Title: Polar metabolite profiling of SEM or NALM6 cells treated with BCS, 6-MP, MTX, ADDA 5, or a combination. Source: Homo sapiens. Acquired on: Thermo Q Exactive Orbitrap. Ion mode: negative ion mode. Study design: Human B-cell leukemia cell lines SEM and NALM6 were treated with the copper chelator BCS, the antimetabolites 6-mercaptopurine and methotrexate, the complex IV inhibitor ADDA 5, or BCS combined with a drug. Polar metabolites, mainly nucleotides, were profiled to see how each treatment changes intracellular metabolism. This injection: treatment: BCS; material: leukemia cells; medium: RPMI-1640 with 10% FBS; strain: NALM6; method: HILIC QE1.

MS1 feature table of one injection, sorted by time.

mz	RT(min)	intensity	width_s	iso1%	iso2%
377.035	6.68	4.4e5	4	-	-
233.048	6.68	4.3e5	5	-	-
377.994	6.68	4.2e5	5	-	-
256.237	6.68	4.1e5	4	-	-
283.265	6.70	7.2e5	5	30	-
135.034	6.70	2.1e6	5	-	-
396.971	6.70	6.0e5	5	-	-
81.046	6.70	5.3e5	14	-	-
458.116	6.70	5.2e5	5	-	-
161.036	6.70	4.2e5	14	-	-
228.997	6.70	4.1e5	4	-	-
320.998	6.76	6.2e6	6	-	-
104.007	6.76	5.7e6	14	-	-
135.025	6.76	5.2e6	11	-	-
89.025	6.76	5.0e6	21	-	-
321.045	6.76	4.4e6	6	14	-
135.035	6.76	4.4e6	13	-	-
313.024	6.76	4.3e6	6	10	-
211.002	6.76	4.2e6	11	-	-
369.014	6.76	3.7e6	6	12	-
291.054	6.76	3.5e6	3	12	66
259.985	6.76	3.4e6	6	-	-
364.991	6.76	3.3e6	6	-	-
323.008	6.76	3.1e6	6	-	-
355.052	6.76	3.1e6	6	18	-
163.032	6.76	2.8e6	10	-	-
316.991	6.76	2.7e6	6	15	-
261.062	6.76	2.5e6	6	-	-
231.051	6.76	2.5e6	3	-	-
229.959	6.76	2.3e6	3	-	-
329.073	6.76	2.3e6	10	-	-
71.014	6.76	2.2e6	23	-	-
487.041	6.76	2.2e6	3	15	-
262.062	6.76	2.1e6	3	-	-
229.977	6.76	2.0e6	3	-	-
382.966	6.76	1.9e6	6	-	-
299.063	6.76	1.7e6	16	-	-
295.013	6.76	1.7e6	6	-	-
293.069	6.76	1.7e6	3	-	-
365.054	6.76	1.6e6	3	-	-
